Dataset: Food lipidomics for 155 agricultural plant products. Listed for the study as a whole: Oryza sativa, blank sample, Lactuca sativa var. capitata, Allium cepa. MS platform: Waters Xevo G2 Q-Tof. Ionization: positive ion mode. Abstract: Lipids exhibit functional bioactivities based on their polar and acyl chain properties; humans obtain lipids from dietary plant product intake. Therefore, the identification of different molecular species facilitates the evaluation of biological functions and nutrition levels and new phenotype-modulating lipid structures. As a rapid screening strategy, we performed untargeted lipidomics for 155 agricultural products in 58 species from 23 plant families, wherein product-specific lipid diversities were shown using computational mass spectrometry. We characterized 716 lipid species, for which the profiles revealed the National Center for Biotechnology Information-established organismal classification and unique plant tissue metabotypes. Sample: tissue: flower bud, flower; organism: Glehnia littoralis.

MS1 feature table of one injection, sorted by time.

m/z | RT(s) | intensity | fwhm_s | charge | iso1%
691.503 | 410 | 1.3e3 | 18 | - | -
786.595 | 410 | 9.2e2 | 18 | - | -
171.151 | 410 | 6.4e2 | 41 | - | -
891.692 | 410 | 5.2e2 | 4 | - | -
988.819 | 410 | 3.1e2 | 7 | - | -
721.465 | 410 | 2.6e2 | 2 | - | -
391.286 | 411 | 1.2e3 | 7 | - | -
920.722 | 411 | 5.3e2 | 9 | - | -
733.620 | 411 | 4.6e2 | 5 | - | -
946.776 | 411 | 4.1e2 | 8 | - | -
183.151 | 411 | 3.6e2 | 3 | - | -
217.047 | 411 | 3.6e2 | 3 | - | -
673.620 | 411 | 3.3e2 | 4 | - | -
719.557 | 411 | 2.9e2 | 7 | - | -
945.826 | 412 | 1.1e3 | 10 | 1 | 75
692.527 | 412 | 8.1e2 | 6 | - | -
169.136 | 412 | 6.6e2 | 4 | - | -
964.788 | 412 | 2.6e2 | 2 | - | -
661.627 | 412 | 8.3e2 | 3 | - | -
907.254 | 412 | 7.6e2 | 3 | - | -
938.765 | 412 | 7.5e2 | 4 | - | -
876.704 | 412 | 5.1e2 | 10 | - | -
819.642 | 412 | 4.6e2 | 3 | - | -
1224.846 | 412 | 4.4e2 | 6 | - | -
906.256 | 412 | 4.4e2 | 5 | - | -
975.864 | 412 | 3.4e2 | 6 | - | -
973.866 | 412 | 3.3e2 | 4 | - | -
1019.863 | 412 | 2.8e2 | 5 | - | -
1034.837 | 413 | 1.0e3 | 4 | 1 | 75
801.643 | 413 | 9.8e2 | 4 | - | -
747.588 | 413 | 9.5e2 | 6 | - | -
409.382 | 413 | 4.1e2 | 7 | - | -
279.160 | 413 | 3.4e2 | 10 | - | -
1220.983 | 413 | 3.0e2 | 7 | - | -
445.360 | 413 | 2.6e2 | 5 | - | -
944.833 | 413 | 1.8e3 | 9 | - | -
1046.894 | 413 | 1.1e3 | 8 | - | -
147.932 | 413 | 1.1e3 | 14 | - | -
1464.965 | 413 | 8.9e2 | 6 | - | -
1030.859 | 413 | 6.9e2 | 10 | - | -
392.282 | 413 | 4.3e2 | 6 | - | -
864.630 | 414 | 1.9e3 | 5 | 1 | 56
1032.871 | 414 | 1.5e3 | 8 | - | -
882.773 | 414 | 1.3e3 | 11 | - | -
983.790 | 414 | 1.1e3 | 8 | - | -
895.736 | 414 | 1.0e3 | 13 | 1 | 78
760.593 | 414 | 9.0e2 | 18 | - | -
995.841 | 414 | 7.1e2 | 5 | - | -
901.768 | 414 | 6.8e2 | 10 | - | -
883.762 | 414 | 6.4e2 | 7 | - | -
872.569 | 414 | 5.8e2 | 5 | - | -
736.649 | 414 | 3.6e2 | 6 | - | -
986.822 | 415 | 1.7e3 | 12 | 1 | 58
599.504 | 415 | 1.6e3 | 9 | 1 | 44
673.601 | 415 | 7.9e2 | 9 | - | -
984.810 | 415 | 5.6e2 | 8 | - | -
696.639 | 415 | 4.8e2 | 11 | - | -
862.741 | 415 | 4.5e2 | 7 | - | -
703.596 | 415 | 3.4e2 | 3 | - | -
1022.853 | 415 | 3.0e2 | 7 | - | -
602.523 | 415 | 2.8e2 | 13 | - | -
875.779 | 416 | 7.2e2 | 9 | - | -
783.565 | 416 | 4.9e2 | 8 | - | -
1033.907 | 416 | 4.2e2 | 9 | - | -
577.514 | 416 | 3.4e2 | 15 | - | -
576.510 | 416 | 3.1e2 | 24 | - | -
895.802 | 416 | 3.0e2 | 7 | - | -
941.776 | 416 | 2.9e2 | 7 | - | -
1036.874 | 416 | 2.8e2 | 11 | - | -
953.795 | 417 | 1.7e3 | 6 | 1 | 73
718.542 | 417 | 1.6e3 | 19 | 1 | 46
1061.848 | 417 | 9.9e2 | 9 | - | -
928.778 | 417 | 8.9e2 | 18 | - | -
761.614 | 417 | 8.7e2 | 7 | - | -
1060.818 | 417 | 7.8e2 | 10 | - | -
873.756 | 417 | 7.4e2 | 19 | - | -
784.582 | 417 | 6.6e2 | 9 | 1 | 37
874.739 | 417 | 6.4e2 | 8 | - | -
1060.860 | 417 | 6.2e2 | 7 | - | -
207.160 | 417 | 5.1e2 | 5 | - | -
788.621 | 417 | 4.9e2 | 14 | - | -
673.587 | 417 | 4.3e2 | 11 | - | -
1010.867 | 417 | 3.4e2 | 7 | - | -
1042.850 | 417 | 3.2e2 | 7 | - | -
985.808 | 419 | 1.2e3 | 12 | - | -
1002.829 | 419 | 1.1e3 | 11 | - | -
759.566 | 419 | 8.3e2 | 18 | - | -
876.775 | 419 | 7.5e2 | 12 | - | -
928.796 | 419 | 7.5e2 | 21 | - | -
169.136 | 419 | 6.8e2 | 9 | - | -
1028.849 | 419 | 4.2e2 | 10 | - | -
395.370 | 419 | 3.4e2 | 16 | - | -
1008.889 | 419 | 3.1e2 | 8 | - | -
951.794 | 419 | 2.9e2 | 9 | - | -
969.810 | 421 | 6.4e2 | 15 | - | -
1020.867 | 421 | 6.1e2 | 9 | - | -
982.806 | 421 | 5.2e2 | 9 | - | -
427.381 | 421 | 4.4e2 | 13 | - | -
857.733 | 421 | 3.5e2 | 18 | - | -
1016.840 | 421 | 3.1e2 | 12 | - | -
